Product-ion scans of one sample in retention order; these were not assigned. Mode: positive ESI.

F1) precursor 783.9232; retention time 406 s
> {285.0129, 1000}
> {311.0246, 678}
> {363.1939, 498}
> {781.8739, 378}
> {781.3673, 369}
> {103.0763, 361}
> {323.0706, 348}
> {87.0043, 343}
> {782.3779, 343}
> {367.2428, 339}
> {407.2281, 339}
> {133.0892, 335}
> {282.9926, 331}
> {673.2660, 331}

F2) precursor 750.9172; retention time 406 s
> {103.0743, 1000}
> {147.1023, 703}
> {285.0077, 699}
> {311.0259, 512}
> {267.0001, 402}
> {287.0074, 345}
> {286.0096, 289}
> {129.0521, 250}
> {148.1068, 221}
> {89.0632, 218}
> {269.9806, 211}
> {303.0150, 207}
> {267.9970, 184}
> {495.2714, 181}

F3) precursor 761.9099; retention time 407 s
> {285.0099, 1000}
> {103.0766, 628}
> {147.0468, 392}
> {477.2696, 341}
> {313.0259, 324}
> {319.1751, 318}
> {147.1034, 311}
> {415.0259, 307}
> {266.9969, 291}
> {323.0577, 287}
> {251.0592, 281}
> {303.0186, 281}
> {268.9912, 270}
> {89.0610, 263}

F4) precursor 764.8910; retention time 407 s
> {764.8909, 1000}
> {103.0755, 514}
> {147.1031, 256}
> {133.0860, 200}
> {129.0798, 135}
> {191.1217, 128}
> {762.4091, 124}
> {285.0117, 121}
> {267.0002, 118}
> {254.1004, 110}
> {759.2964, 110}
> {306.8519, 106}
> {151.0932, 96}
> {160.0910, 96}

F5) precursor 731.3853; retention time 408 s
> {285.0101, 1000}
> {103.0744, 542}
> {286.0085, 482}
> {266.9979, 403}
> {311.0252, 275}
> {363.2000, 206}
> {312.0236, 189}
> {268.9912, 176}
> {407.2265, 166}
> {191.0755, 158}
> {147.1029, 145}
> {729.3681, 144}
> {433.2372, 142}
> {147.0466, 141}

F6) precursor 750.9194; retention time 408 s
> {285.0096, 1000}
> {103.0754, 562}
> {286.0130, 363}
> {312.0270, 363}
> {103.0917, 279}
> {172.0293, 277}
> {275.1510, 246}
> {270.9743, 214}
> {267.0010, 181}
> {311.0205, 175}
> {309.0110, 170}
> {191.0709, 166}
> {145.0802, 164}
> {147.0518, 164}

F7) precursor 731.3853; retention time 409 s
> {285.0092, 1000}
> {287.0075, 586}
> {103.0754, 485}
> {311.0300, 461}
> {266.9983, 450}
> {286.0109, 384}
> {147.1016, 362}
> {268.9941, 331}
> {267.9985, 228}
> {303.0237, 222}
> {325.0395, 222}
> {495.2791, 219}
> {313.0413, 217}
> {147.0451, 213}

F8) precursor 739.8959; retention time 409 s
> {285.0089, 1000}
> {103.0752, 769}
> {451.2499, 465}
> {147.1021, 354}
> {319.1705, 325}
> {407.2220, 284}
> {133.0837, 255}
> {266.9991, 247}
> {738.3354, 245}
> {147.0488, 238}
> {286.0092, 229}
> {717.2402, 223}
> {311.0249, 214}
> {152.0846, 190}

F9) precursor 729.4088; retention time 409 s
> {103.0755, 1000}
> {285.0099, 749}
> {266.9995, 447}
> {286.0120, 267}
> {313.0296, 201}
> {133.0835, 198}
> {319.1681, 195}
> {103.0231, 187}
> {147.1034, 183}
> {268.9765, 171}
> {715.2783, 170}
> {268.9983, 164}
> {311.0248, 158}
> {147.0497, 154}

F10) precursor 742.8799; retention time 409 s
> {742.8764, 1000}
> {103.0760, 144}
> {312.0222, 115}
> {189.0932, 110}
> {311.0244, 107}
> {147.1014, 106}
> {740.9100, 99}
> {287.0163, 98}
> {286.0102, 93}
> {266.9937, 91}
> {104.0797, 87}
> {172.0397, 86}
> {379.4045, 86}
> {333.2013, 84}

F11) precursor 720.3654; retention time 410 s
> {720.3627, 1000}
> {285.0111, 271}
> {103.0761, 191}
> {266.9975, 125}
> {319.1729, 111}
> {287.0104, 110}
> {147.1017, 102}
> {328.8345, 83}
> {363.1990, 80}
> {268.9875, 77}
> {173.0994, 67}
> {323.0563, 63}
> {495.2752, 61}
> {288.0063, 56}

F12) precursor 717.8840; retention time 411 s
> {103.0745, 1000}
> {285.0117, 680}
> {147.1007, 578}
> {266.9982, 502}
> {286.0070, 414}
> {319.1676, 323}
> {287.0038, 302}
> {495.2783, 284}
> {301.1668, 279}
> {282.9945, 268}
> {133.0862, 266}
> {313.0328, 242}
> {369.8611, 240}
> {309.0498, 224}

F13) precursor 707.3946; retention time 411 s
> {285.0098, 1000}
> {103.0753, 600}
> {311.0217, 405}
> {266.9975, 375}
> {287.0083, 310}
> {268.0013, 297}
> {303.0259, 295}
> {495.2733, 270}
> {284.0049, 230}
> {286.0149, 217}
> {363.2004, 211}
> {339.1550, 206}
> {133.0852, 184}
> {312.0283, 184}

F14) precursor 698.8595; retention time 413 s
> {698.8521, 1000}
> {103.0751, 228}
> {285.0078, 218}
> {407.2198, 114}
> {363.1924, 93}
> {275.1496, 75}
> {147.1008, 73}
> {287.0091, 73}
> {311.0231, 71}
> {266.9998, 70}
> {175.1016, 68}
> {303.0139, 66}
> {339.1557, 63}
> {312.0335, 62}

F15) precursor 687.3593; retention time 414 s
> {103.0753, 1000}
> {285.0099, 993}
> {266.9988, 728}
> {286.0102, 534}
> {407.2184, 325}
> {311.0218, 307}
> {147.0480, 297}
> {313.0420, 297}
> {495.2767, 292}
> {319.1751, 277}
> {172.0266, 275}
> {282.9916, 270}
> {133.0868, 262}
> {451.2465, 260}

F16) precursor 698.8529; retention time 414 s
> {698.8534, 1000}
> {285.0092, 287}
> {103.0751, 271}
> {407.2250, 119}
> {239.0927, 114}
> {266.9986, 111}
> {539.2905, 109}
> {133.0860, 103}
> {502.2098, 103}
> {191.1326, 100}
> {145.0703, 96}
> {283.9949, 95}
> {268.9765, 91}
> {147.0448, 89}

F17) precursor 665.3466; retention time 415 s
> {285.0092, 1000}
> {103.0752, 912}
> {266.9993, 521}
> {286.0070, 512}
> {622.0234, 446}
> {267.9987, 342}
> {312.0247, 317}
> {268.9802, 309}
> {407.2269, 230}
> {133.0869, 227}
> {311.0226, 227}
> {129.0749, 225}
> {147.1005, 203}
> {147.0488, 202}

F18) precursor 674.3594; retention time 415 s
> {103.0751, 1000}
> {147.1043, 869}
> {285.0129, 764}
> {671.2446, 581}
> {363.2079, 515}
> {311.0233, 472}
> {148.1063, 467}
> {266.9991, 397}
> {379.1618, 384}
> {451.2476, 384}
> {323.0623, 375}
> {167.9828, 358}
> {344.9637, 354}
> {672.2771, 354}

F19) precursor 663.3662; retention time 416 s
> {285.0090, 1000}
> {103.0752, 583}
> {287.0071, 424}
> {311.0235, 394}
> {286.0099, 386}
> {266.9993, 327}
> {451.2542, 327}
> {303.0198, 298}
> {147.1035, 271}
> {321.0044, 271}
> {363.2012, 262}
> {172.0284, 245}
> {268.9761, 245}
> {297.1916, 239}

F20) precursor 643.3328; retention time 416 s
> {285.0096, 1000}
> {103.0742, 470}
> {266.9993, 378}
> {311.0222, 300}
> {286.0060, 279}
> {268.9844, 276}
> {287.0085, 194}
> {268.0012, 191}
> {231.1151, 175}
> {363.1970, 170}
> {275.1479, 165}
> {189.0948, 158}
> {191.0689, 152}
> {147.0988, 142}

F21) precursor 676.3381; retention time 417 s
> {676.3338, 1000}
> {103.0768, 168}
> {266.9995, 130}
> {270.9727, 130}
> {286.0037, 106}
> {285.0130, 105}
> {363.2024, 105}
> {217.1043, 97}
> {674.3382, 95}
> {311.0215, 92}
> {319.1818, 82}
> {344.9895, 81}
> {254.9108, 77}
> {367.1766, 72}

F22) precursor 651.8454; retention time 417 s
> {285.0101, 1000}
> {103.0749, 875}
> {319.1706, 447}
> {363.1996, 438}
> {268.9767, 395}
> {275.1424, 344}
> {145.0713, 340}
> {313.0441, 313}
> {266.9935, 307}
> {268.9987, 292}
> {344.9748, 289}
> {650.3126, 289}
> {155.0707, 286}
> {231.1162, 264}

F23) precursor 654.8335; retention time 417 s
> {654.8262, 1000}
> {266.9995, 212}
> {319.1680, 157}
> {285.0140, 125}
> {389.2222, 116}
> {172.0964, 111}
> {286.0097, 110}
> {103.0761, 103}
> {363.1962, 97}
> {287.0077, 96}
> {325.0382, 94}
> {652.1188, 94}
> {104.0771, 93}
> {477.2522, 93}

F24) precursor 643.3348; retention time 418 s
> {285.0099, 1000}
> {266.9984, 600}
> {286.0135, 346}
> {103.0765, 322}
> {407.2224, 234}
> {268.0003, 188}
> {268.9827, 180}
> {625.2278, 167}
> {191.0734, 166}
> {147.1022, 153}
> {358.0164, 142}
> {287.0049, 136}
> {227.0213, 128}
> {408.2290, 121}

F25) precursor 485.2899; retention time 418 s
> {485.2875, 1000}
> {172.0978, 304}
> {254.0995, 293}
> {121.0644, 291}
> {186.1085, 171}
> {482.7840, 148}
> {93.0726, 120}
> {149.1371, 118}
> {247.2072, 115}
> {359.1935, 115}
> {419.2298, 112}
> {156.9954, 110}
> {90.0610, 107}
> {161.1175, 105}

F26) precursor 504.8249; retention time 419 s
> {121.0662, 1000}
> {172.0982, 731}
> {285.0136, 664}
> {103.0796, 647}
> {502.4460, 622}
> {163.1123, 605}
> {104.1096, 597}
> {109.0996, 571}
> {164.9124, 571}
> {132.0970, 563}
> {177.1112, 546}
> {235.0855, 538}
> {188.1019, 521}
> {218.1219, 513}

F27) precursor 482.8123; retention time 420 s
> {172.0995, 1000}
> {133.0867, 848}
> {247.2062, 535}
> {451.2345, 530}
> {183.0993, 516}
> {341.2479, 424}
> {407.2050, 415}
> {111.0431, 369}
> {254.0982, 355}
> {89.0616, 323}
> {372.2433, 318}
> {442.2507, 318}
> {96.0557, 313}
> {219.9434, 313}

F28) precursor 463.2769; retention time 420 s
> {463.2763, 1000}
> {172.0989, 149}
> {239.0912, 126}
> {200.1039, 125}
> {186.0829, 106}
> {93.0668, 102}
> {452.2220, 95}
> {375.1929, 94}
> {98.0851, 90}
> {407.2108, 88}
> {98.0398, 83}
> {287.1464, 80}
> {365.8801, 80}
> {157.0876, 79}

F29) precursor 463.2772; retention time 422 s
> {463.2755, 1000}
> {186.0869, 242}
> {262.1320, 162}
> {172.0936, 158}
> {460.2667, 147}
> {99.0424, 144}
> {461.7699, 133}
> {247.2041, 131}
> {227.0439, 126}
> {156.0781, 120}
> {331.1649, 118}
> {159.0900, 117}
> {188.0939, 117}
> {309.0465, 115}

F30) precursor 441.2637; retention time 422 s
> {441.2656, 1000}
> {287.1500, 151}
> {341.2346, 141}
> {419.2351, 132}
> {438.7668, 129}
> {181.0525, 122}
> {272.1487, 119}
> {368.9824, 119}
> {155.0751, 117}
> {323.2387, 115}
> {299.9295, 112}
> {322.8456, 110}
> {416.7572, 109}
> {172.0979, 107}

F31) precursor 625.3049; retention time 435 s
> {622.0294, 1000}
> {623.0320, 292}
> {540.0046, 107}
> {625.3033, 86}
> {477.9885, 55}
> {558.0164, 51}
> {541.0070, 48}
> {393.9724, 43}
> {475.9958, 36}
> {455.9868, 30}
> {415.9745, 27}
> {413.9774, 25}
> {103.0756, 23}

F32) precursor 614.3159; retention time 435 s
> {103.0764, 1000}
> {285.0084, 505}
> {147.0480, 412}
> {297.0466, 393}
> {145.0748, 261}
> {298.0443, 255}
> {345.1823, 253}
> {299.0450, 250}
> {359.0320, 248}
> {147.1010, 246}
> {287.0123, 244}
> {558.0233, 204}
> {309.0445, 198}
> {481.1146, 191}

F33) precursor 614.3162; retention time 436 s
> {103.0758, 1000}
> {297.0436, 606}
> {129.0730, 347}
> {287.0118, 308}
> {257.1376, 301}
> {147.1018, 272}
> {172.0999, 264}
> {145.0657, 259}
> {433.2452, 246}
> {319.1714, 244}
> {200.0941, 236}
> {285.0125, 231}
> {341.0185, 228}
> {283.0298, 223}

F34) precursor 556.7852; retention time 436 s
> {103.0766, 1000}
> {297.0450, 421}
> {133.0863, 322}
> {285.0138, 322}
> {286.0106, 273}
> {314.9213, 234}
> {451.2453, 234}
> {101.0489, 231}
> {219.1744, 223}
> {266.9998, 223}
> {268.9766, 218}
> {224.0281, 204}
> {310.8524, 201}
> {360.0332, 198}

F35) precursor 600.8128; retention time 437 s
> {103.0743, 1000}
> {297.0473, 529}
> {147.1015, 519}
> {285.0099, 519}
> {359.0269, 345}
> {287.0098, 312}
> {145.0709, 286}
> {345.1851, 281}
> {309.0462, 274}
> {283.0332, 271}
> {147.0514, 248}
> {341.0663, 233}
> {407.2298, 231}
> {301.0402, 229}

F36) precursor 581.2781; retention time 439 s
> {581.2770, 1000}
> {103.0746, 185}
> {297.0462, 155}
> {173.0963, 105}
> {298.0493, 96}
> {147.1006, 95}
> {285.0168, 93}
> {407.2212, 85}
> {147.0492, 81}
> {363.2044, 79}
> {287.0113, 75}
> {301.0412, 68}
> {104.0840, 67}
> {433.2507, 67}

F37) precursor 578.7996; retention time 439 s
> {103.0758, 1000}
> {285.0097, 924}
> {297.0450, 760}
> {267.0011, 470}
> {147.1011, 373}
> {172.0960, 354}
> {363.1987, 313}
> {320.1753, 311}
> {283.0292, 302}
> {104.0764, 299}
> {359.0211, 283}
> {103.0156, 264}
> {286.0106, 249}
> {284.0324, 245}

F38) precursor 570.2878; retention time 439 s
> {285.0099, 1000}
> {297.0445, 790}
> {103.0751, 708}
> {147.0480, 489}
> {147.1009, 366}
> {283.0314, 322}
> {266.9982, 286}
> {389.2063, 270}
> {298.0461, 250}
> {309.0496, 244}
> {164.0336, 242}
> {286.0098, 236}
> {327.0587, 192}
> {302.0437, 179}

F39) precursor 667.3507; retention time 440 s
> {147.1013, 1000}
> {297.0481, 942}
> {151.0849, 774}
> {539.3016, 705}
> {103.0746, 619}
> {594.8790, 578}
> {622.0250, 578}
> {583.3419, 497}
> {229.0192, 451}
> {275.1478, 451}
> {285.0097, 416}
> {129.0707, 399}
> {270.0840, 399}
> {632.3132, 376}

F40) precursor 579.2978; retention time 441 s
> {297.0448, 1000}
> {285.0067, 948}
> {103.0763, 754}
> {309.0489, 556}
> {267.0034, 485}
> {177.0409, 463}
> {577.3755, 440}
> {342.0085, 437}
> {283.0255, 399}
> {299.0417, 369}
> {539.3054, 366}
> {104.0792, 358}
> {148.1021, 358}
> {318.8534, 351}

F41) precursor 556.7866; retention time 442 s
> {103.0747, 1000}
> {285.0119, 829}
> {297.0471, 811}
> {309.0426, 401}
> {359.0265, 344}
> {298.0436, 330}
> {283.0318, 326}
> {147.0475, 269}
> {177.0417, 261}
> {495.2765, 255}
> {164.0315, 248}
> {287.0076, 246}
> {341.0703, 244}
> {363.2000, 222}

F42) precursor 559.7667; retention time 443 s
> {559.7632, 1000}
> {172.0955, 270}
> {298.0436, 163}
> {285.0099, 161}
> {297.0447, 154}
> {287.0069, 151}
> {103.0729, 145}
> {451.2706, 116}
> {389.2103, 111}
> {346.9753, 108}
> {133.0813, 106}
> {558.2111, 102}
> {266.9921, 94}
> {359.0253, 92}

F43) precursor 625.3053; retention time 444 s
> {622.0281, 1000}
> {623.0290, 344}
> {625.3021, 122}
> {540.0062, 114}
> {477.9860, 75}
> {558.0147, 62}
> {393.9724, 49}
> {455.9842, 40}
> {541.0093, 39}
> {475.9946, 37}
> {289.9413, 34}
> {415.9753, 33}
> {331.9553, 29}
> {413.9790, 26}

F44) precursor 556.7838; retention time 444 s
> {285.0146, 1000}
> {297.0495, 994}
> {103.0746, 954}
> {266.9997, 937}
> {147.1012, 793}
> {172.0996, 730}
> {147.0509, 604}
> {319.1690, 575}
> {539.2971, 575}
> {254.0979, 552}
> {301.8399, 546}
> {309.0464, 540}
> {451.2494, 529}
> {525.1442, 517}

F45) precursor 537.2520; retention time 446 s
> {537.2511, 1000}
> {297.0436, 242}
> {285.0106, 220}
> {298.0468, 212}
> {268.9855, 207}
> {103.0734, 204}
> {309.0450, 178}
> {147.1033, 164}
> {319.1754, 158}
> {389.2117, 154}
> {266.9965, 146}
> {97.1050, 143}
> {239.0879, 135}
> {189.0943, 132}

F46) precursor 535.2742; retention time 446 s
> {285.0107, 1000}
> {103.0741, 935}
> {309.0465, 760}
> {297.0449, 738}
> {267.0002, 505}
> {477.2675, 429}
> {301.1654, 407}
> {203.0694, 367}
> {254.1071, 364}
> {286.0102, 364}
> {73.0417, 316}
> {192.9732, 305}
> {235.1648, 298}
> {495.2714, 291}

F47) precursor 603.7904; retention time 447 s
> {603.7898, 1000}
> {103.0742, 242}
> {254.0976, 130}
> {300.0435, 110}
> {147.1036, 107}
> {521.3106, 104}
> {285.0067, 102}
> {297.0461, 100}
> {539.3051, 94}
> {363.2127, 85}
> {583.3273, 84}
> {107.9697, 83}
> {525.1580, 80}
> {257.1568, 78}

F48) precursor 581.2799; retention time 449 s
> {581.2776, 1000}
> {103.0763, 103}
> {297.0486, 93}
> {363.1986, 85}
> {285.0088, 73}
> {266.9982, 65}
> {147.1013, 62}
> {268.9761, 60}
> {319.1679, 51}
> {147.0488, 47}
> {347.0574, 44}
> {164.9286, 42}
> {310.0529, 42}
> {539.3027, 42}

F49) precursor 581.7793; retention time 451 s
> {581.7776, 1000}
> {298.0403, 339}
> {297.0477, 301}
> {103.0755, 280}
> {495.2926, 239}
> {319.1698, 196}
> {286.0102, 180}
> {142.0202, 170}
> {285.0048, 164}
> {297.2325, 153}
> {539.3132, 151}
> {148.0488, 147}
> {267.0214, 141}
> {540.3229, 141}

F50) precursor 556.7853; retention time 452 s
> {103.0758, 1000}
> {285.0076, 970}
> {297.0447, 764}
> {309.0427, 704}
> {283.0310, 409}
> {89.0587, 401}
> {266.9985, 395}
> {298.0494, 390}
> {191.1253, 371}
> {284.0322, 312}
> {147.0468, 304}
> {189.0903, 301}
> {287.0094, 280}
> {268.9784, 247}

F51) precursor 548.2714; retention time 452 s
> {103.0770, 1000}
> {285.0100, 666}
> {297.0445, 483}
> {283.0282, 443}
> {147.0467, 425}
> {164.9284, 296}
> {298.0461, 292}
> {284.0301, 287}
> {301.0414, 270}
> {299.0387, 227}
> {309.0447, 218}
> {495.2713, 216}
> {267.9980, 212}
> {166.0351, 194}

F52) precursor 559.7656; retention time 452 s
> {559.7658, 1000}
> {297.0451, 239}
> {103.0780, 174}
> {477.2607, 98}
> {285.0102, 95}
> {172.0989, 79}
> {557.7649, 70}
> {310.0432, 69}
> {147.1013, 68}
> {342.9971, 63}
> {164.0276, 60}
> {133.9888, 55}
> {298.0416, 55}
> {283.0265, 54}

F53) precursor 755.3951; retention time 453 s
> {103.0752, 1000}
> {363.2002, 840}
> {359.0294, 779}
> {387.0451, 641}
> {136.0720, 575}
> {147.1020, 575}
> {172.0926, 564}
> {147.0485, 553}
> {407.2175, 530}
> {385.0453, 508}
> {145.0668, 497}
> {275.1480, 447}
> {315.0942, 414}
> {231.0525, 409}

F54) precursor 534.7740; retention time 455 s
> {297.0458, 1000}
> {103.0752, 806}
> {298.0458, 552}
> {285.0116, 524}
> {283.0292, 501}
> {267.0035, 448}
> {299.0466, 423}
> {389.2115, 365}
> {172.0990, 307}
> {451.2489, 270}
> {147.0472, 266}
> {147.1014, 261}
> {189.0948, 243}
> {309.0444, 240}

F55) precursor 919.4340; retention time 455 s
> {919.4301, 1000}
> {103.0776, 110}
> {297.0483, 78}
> {300.0396, 70}
> {298.0509, 59}
> {299.0507, 59}
> {301.1364, 58}
> {311.0559, 54}
> {321.2400, 54}
> {133.0676, 42}
> {148.1094, 40}
> {509.2518, 37}
> {559.9036, 37}
> {916.4583, 37}

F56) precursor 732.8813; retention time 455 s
> {103.0762, 1000}
> {359.0292, 646}
> {361.0216, 435}
> {360.0278, 412}
> {164.9354, 386}
> {319.1716, 329}
> {359.1263, 323}
> {342.0234, 294}
> {235.1577, 288}
> {730.3946, 268}
> {421.2540, 262}
> {408.2933, 259}
> {645.2424, 254}
> {191.0765, 245}

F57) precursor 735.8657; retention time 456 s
> {735.8607, 1000}
> {359.0309, 209}
> {341.0145, 151}
> {103.0782, 150}
> {147.0443, 128}
> {509.2951, 107}
> {177.0433, 100}
> {147.1006, 98}
> {363.1981, 92}
> {451.2472, 85}
> {495.2733, 84}
> {385.6532, 83}
> {610.1588, 83}
> {632.9385, 81}

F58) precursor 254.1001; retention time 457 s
> {87.0445, 1000}
> {172.0984, 321}
> {112.0780, 150}
> {173.1094, 107}
> {106.0805, 103}
> {198.9849, 102}
> {133.0470, 100}
> {88.0497, 97}
> {122.9604, 96}
> {178.0845, 95}
> {160.1197, 93}
> {199.0550, 89}
> {236.1406, 89}
> {252.1156, 88}

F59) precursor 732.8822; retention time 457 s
> {103.0767, 1000}
> {359.0317, 926}
> {147.0986, 567}
> {323.9182, 567}
> {319.1743, 527}
> {341.0179, 527}
> {97.1011, 493}
> {451.2561, 493}
> {119.0870, 466}
> {730.1278, 466}
> {235.1069, 453}
> {419.8791, 446}
> {407.2166, 426}
> {539.3170, 419}

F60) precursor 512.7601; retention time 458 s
> {285.0097, 1000}
> {297.0468, 996}
> {103.0763, 545}
> {299.0480, 542}
> {286.0152, 538}
> {164.9248, 498}
> {298.0565, 494}
> {147.1004, 435}
> {451.2394, 423}
> {283.0286, 399}
> {407.2325, 368}
> {469.3739, 352}
> {121.0323, 312}
> {231.1231, 304}

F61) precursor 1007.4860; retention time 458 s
> {1007.4816, 1000}
> {297.0457, 133}
> {407.2293, 132}
> {298.0469, 101}
> {1004.5331, 81}
> {149.1103, 80}
> {299.0458, 79}
> {612.0458, 79}
> {132.9919, 77}
> {805.3666, 73}
> {103.0775, 72}
> {191.0721, 70}
> {164.9354, 69}
> {287.0066, 63}

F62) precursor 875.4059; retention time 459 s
> {875.4092, 1000}
> {297.0474, 173}
> {103.0768, 111}
> {770.0641, 74}
> {299.0451, 70}
> {232.9777, 67}
> {299.1964, 64}
> {415.0499, 62}
> {847.0176, 62}
> {133.0882, 61}
> {180.9106, 61}
> {635.9280, 61}
> {148.1069, 60}
> {319.1844, 59}

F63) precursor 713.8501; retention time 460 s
> {713.8497, 1000}
> {359.0232, 200}
> {407.2348, 197}
> {711.4298, 188}
> {145.0667, 146}
> {254.0999, 138}
> {147.1046, 119}
> {407.2286, 119}
> {103.0782, 111}
> {240.0897, 106}
> {335.1237, 104}
> {298.9247, 102}
> {345.9724, 101}
> {361.1908, 99}

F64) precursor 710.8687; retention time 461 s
> {103.0711, 1000}
> {360.0274, 931}
> {267.9918, 767}
> {477.2606, 759}
> {342.0243, 715}
> {254.1027, 698}
> {151.0832, 629}
> {708.6922, 629}
> {361.0229, 621}
> {102.0587, 586}
> {147.0539, 586}
> {359.0287, 586}
> {482.0197, 561}
> {553.3178, 561}

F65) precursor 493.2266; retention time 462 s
> {493.2282, 1000}
> {297.0449, 657}
> {147.1009, 217}
> {298.0460, 192}
> {155.0756, 183}
> {276.1494, 174}
> {285.0036, 172}
> {107.0534, 158}
> {372.1358, 156}
> {254.0943, 149}
> {231.1226, 142}
> {299.0452, 142}
> {103.0747, 140}
> {285.0129, 135}

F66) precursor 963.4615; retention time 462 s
> {963.4583, 1000}
> {297.0455, 136}
> {299.0406, 121}
> {103.0762, 112}
> {298.0483, 108}
> {960.5090, 83}
> {147.1032, 73}
> {254.0955, 57}
> {881.0757, 55}
> {301.0598, 54}
> {87.0470, 51}
> {145.0716, 50}
> {838.2340, 49}
> {772.3058, 48}

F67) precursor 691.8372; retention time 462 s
> {691.8382, 1000}
> {103.0738, 217}
> {359.0210, 138}
> {147.1019, 117}
> {151.0271, 106}
> {132.9896, 102}
> {647.6282, 102}
> {477.2738, 101}
> {256.9177, 94}
> {533.0879, 93}
> {147.0436, 92}
> {94.0688, 91}
> {421.2438, 91}
> {193.1140, 88}

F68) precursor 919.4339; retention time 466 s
> {919.4335, 1000}
> {299.0506, 96}
> {147.1062, 82}
> {147.0506, 79}
> {254.1049, 78}
> {297.0516, 67}
> {74.9382, 63}
> {240.0803, 61}
> {268.1172, 61}
> {204.1444, 57}
> {104.0872, 56}
> {298.0456, 55}
> {193.0668, 53}
> {133.0744, 51}

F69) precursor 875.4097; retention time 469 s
> {875.4083, 1000}
> {872.4451, 93}
> {298.0464, 81}
> {871.4517, 75}
> {147.1036, 68}
> {103.0742, 58}
> {297.0609, 54}
> {788.8810, 53}
> {701.3956, 50}
> {319.1801, 46}
> {133.0883, 45}
> {437.2355, 44}
> {176.9772, 42}
> {297.0375, 41}

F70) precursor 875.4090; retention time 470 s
> {875.4084, 1000}
> {254.0978, 128}
> {299.0425, 103}
> {399.1935, 73}
> {147.0612, 71}
> {297.0417, 66}
> {485.2686, 66}
> {411.1389, 63}
> {230.0435, 62}
> {255.0029, 62}
> {219.0656, 59}
> {410.1394, 59}
> {199.0606, 58}
> {344.9785, 56}

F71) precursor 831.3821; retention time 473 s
> {831.3807, 1000}
> {298.0474, 128}
> {790.9864, 73}
> {369.0164, 65}
> {189.1028, 62}
> {283.8440, 62}
> {829.0174, 59}
> {383.2633, 57}
> {103.0775, 54}
> {105.0774, 54}
> {172.0984, 52}
> {301.0528, 50}
> {313.0206, 50}
> {271.1633, 49}

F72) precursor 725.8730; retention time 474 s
> {103.0745, 1000}
> {147.1024, 1000}
> {359.0281, 838}
> {173.0987, 739}
> {360.0251, 711}
> {147.0471, 655}
> {539.3073, 591}
> {353.1650, 542}
> {276.9427, 535}
> {426.2509, 521}
> {129.0775, 500}
> {229.1456, 500}
> {172.0960, 458}
> {604.1963, 451}

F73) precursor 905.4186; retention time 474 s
> {905.4213, 1000}
> {300.0591, 150}
> {299.0608, 129}
> {301.0589, 102}
> {103.0756, 78}
> {147.1017, 57}
> {903.4637, 54}
> {283.0451, 48}
> {890.4954, 45}
> {271.1175, 42}
> {247.0711, 39}
> {134.0924, 38}
> {163.0005, 38}
> {403.0154, 38}

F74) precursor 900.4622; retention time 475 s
> {299.0618, 1000}
> {281.0508, 689}
> {900.4631, 348}
> {103.0752, 301}
> {282.0540, 235}
> {147.1018, 232}
> {300.0609, 215}
> {301.0584, 214}
> {323.0967, 129}
> {325.0799, 90}
> {133.0859, 76}
> {283.0490, 65}
> {607.7789, 60}
> {89.0575, 59}

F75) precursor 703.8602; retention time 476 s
> {103.0759, 1000}
> {151.0857, 843}
> {702.2855, 599}
> {147.0448, 595}
> {184.0771, 591}
> {173.0974, 517}
> {147.1022, 463}
> {189.0997, 450}
> {389.2130, 405}
> {227.0108, 372}
> {263.1113, 355}
> {85.1046, 351}
> {235.1514, 335}
> {371.0654, 335}

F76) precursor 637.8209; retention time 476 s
> {359.0291, 1000}
> {103.0759, 815}
> {151.0867, 545}
> {172.0938, 545}
> {147.1037, 482}
> {164.9175, 423}
> {221.1361, 419}
> {189.0945, 401}
> {361.0239, 383}
> {433.2405, 360}
> {161.0998, 342}
> {341.0228, 338}
> {371.0657, 338}
> {173.1000, 315}

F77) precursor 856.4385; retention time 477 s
> {299.0622, 1000}
> {281.0512, 347}
> {300.0624, 325}
> {103.0759, 308}
> {856.4327, 255}
> {147.1043, 155}
> {282.0538, 144}
> {283.0494, 138}
> {301.0624, 136}
> {177.1147, 81}
> {133.0866, 76}
> {325.0809, 74}
> {302.0649, 73}
> {415.0354, 68}

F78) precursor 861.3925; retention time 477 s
> {861.3931, 1000}
> {301.0629, 99}
> {299.0594, 92}
> {281.0522, 57}
> {239.0921, 56}
> {300.0631, 46}
> {283.0468, 45}
> {302.0633, 38}
> {147.1043, 37}
> {859.4275, 32}
> {282.0518, 29}
> {183.0832, 27}
> {297.0510, 26}
> {180.9053, 24}

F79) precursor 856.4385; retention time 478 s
> {299.0610, 1000}
> {300.0624, 417}
> {281.0528, 334}
> {147.1020, 221}
> {856.4368, 207}
> {282.0512, 165}
> {301.0596, 156}
> {103.0772, 111}
> {283.0509, 102}
> {302.0607, 73}
> {407.2231, 68}
> {133.0862, 62}
> {852.9396, 56}
> {326.9703, 54}

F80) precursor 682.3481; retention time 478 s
> {103.0758, 1000}
> {173.0995, 460}
> {359.0313, 426}
> {191.1286, 417}
> {195.1112, 308}
> {371.0639, 303}
> {147.1048, 246}
> {363.2009, 237}
> {235.1507, 221}
> {145.0668, 212}
> {416.1849, 212}
> {477.2699, 212}
> {266.9988, 207}
> {344.0129, 205}

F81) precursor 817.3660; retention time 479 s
> {817.3660, 1000}
> {301.0601, 169}
> {299.0615, 82}
> {815.4147, 50}
> {282.0508, 49}
> {147.0980, 46}
> {300.0619, 42}
> {283.0497, 38}
> {103.0770, 36}
> {302.0583, 31}
> {103.0190, 27}
> {319.1623, 27}
> {495.2668, 24}
> {147.0804, 24}

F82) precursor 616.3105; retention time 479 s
> {147.0470, 1000}
> {103.0749, 984}
> {371.0639, 960}
> {173.0963, 888}
> {319.1720, 848}
> {147.1011, 824}
> {372.0667, 760}
> {433.2352, 752}
> {283.0341, 720}
> {411.1546, 704}
> {191.0757, 688}
> {251.0588, 656}
> {210.0511, 584}
> {285.0815, 576}

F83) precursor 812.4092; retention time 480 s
> {299.0618, 1000}
> {281.0511, 374}
> {300.0626, 308}
> {301.0592, 214}
> {812.4158, 195}
> {103.0755, 185}
> {282.0523, 144}
> {283.0535, 123}
> {147.1030, 104}
> {325.0794, 68}
> {104.0771, 64}
> {133.0859, 57}
> {284.0304, 46}
> {148.1048, 40}

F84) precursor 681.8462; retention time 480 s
> {103.0767, 1000}
> {147.1044, 485}
> {129.0685, 363}
> {151.0851, 337}
> {407.2210, 327}
> {235.1525, 324}
> {324.9279, 275}
> {301.1840, 259}
> {371.0560, 246}
> {383.0510, 243}
> {217.1248, 240}
> {584.3357, 240}
> {160.0934, 227}
> {89.0619, 217}

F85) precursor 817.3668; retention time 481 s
> {817.3661, 1000}
> {301.0591, 89}
> {300.0613, 87}
> {103.0758, 86}
> {282.0515, 65}
> {299.0639, 64}
> {147.1004, 56}
> {302.0631, 47}
> {283.0495, 40}
> {254.1019, 31}
> {303.0660, 27}
> {814.4167, 24}
> {369.1922, 22}
> {815.3559, 21}

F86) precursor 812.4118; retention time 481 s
> {299.0626, 1000}
> {281.0513, 461}
> {300.0642, 279}
> {103.0744, 254}
> {812.4069, 209}
> {282.0512, 195}
> {147.1034, 193}
> {301.0601, 181}
> {133.0860, 150}
> {283.0446, 111}
> {177.1128, 91}
> {189.0969, 82}
> {148.1045, 75}
> {173.1037, 74}

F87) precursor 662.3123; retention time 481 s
> {662.3128, 1000}
> {103.0758, 277}
> {147.1026, 124}
> {129.0694, 108}
> {359.0327, 92}
> {191.0789, 76}
> {148.1101, 66}
> {660.6351, 65}
> {477.2568, 64}
> {124.0828, 62}
> {343.0313, 61}
> {451.2562, 61}
> {177.1200, 60}
> {225.8859, 59}

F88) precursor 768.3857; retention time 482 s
> {299.0616, 1000}
> {281.0512, 485}
> {300.0623, 239}
> {282.0523, 151}
> {768.3854, 138}
> {147.1018, 93}
> {103.0761, 90}
> {301.0606, 74}
> {133.0888, 55}
> {284.0484, 45}
> {369.1071, 36}
> {283.0488, 35}
> {751.3596, 34}
> {429.2698, 32}

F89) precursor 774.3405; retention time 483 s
> {774.3420, 1000}
> {302.0569, 83}
> {301.0599, 80}
> {282.0489, 52}
> {772.3779, 48}
> {284.0494, 45}
> {771.3764, 42}
> {583.3364, 39}
> {770.4044, 38}
> {359.0348, 37}
> {300.0631, 36}
> {373.2337, 33}
> {673.0646, 33}
> {447.4589, 33}

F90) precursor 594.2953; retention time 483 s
> {103.0755, 1000}
> {477.2780, 532}
> {225.0444, 463}
> {145.0700, 458}
> {148.1021, 443}
> {541.1323, 434}
> {147.1043, 419}
> {363.2025, 399}
> {337.1211, 355}
> {266.9987, 335}
> {151.0893, 320}
> {187.0943, 320}
> {199.0044, 320}
> {385.0910, 320}

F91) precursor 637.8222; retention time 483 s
> {103.0748, 1000}
> {433.2392, 458}
> {147.1034, 449}
> {147.0492, 434}
> {371.0643, 357}
> {359.0328, 317}
> {172.0944, 308}
> {267.0038, 298}
> {239.0917, 295}
> {389.2079, 280}
> {161.1124, 274}
> {191.1261, 271}
> {129.0718, 261}
> {133.0699, 261}

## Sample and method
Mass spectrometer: maXis
Method: C18 reversed phase, positive mode, LC-MS/MS, maXis Impact
Run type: blank
Dataset: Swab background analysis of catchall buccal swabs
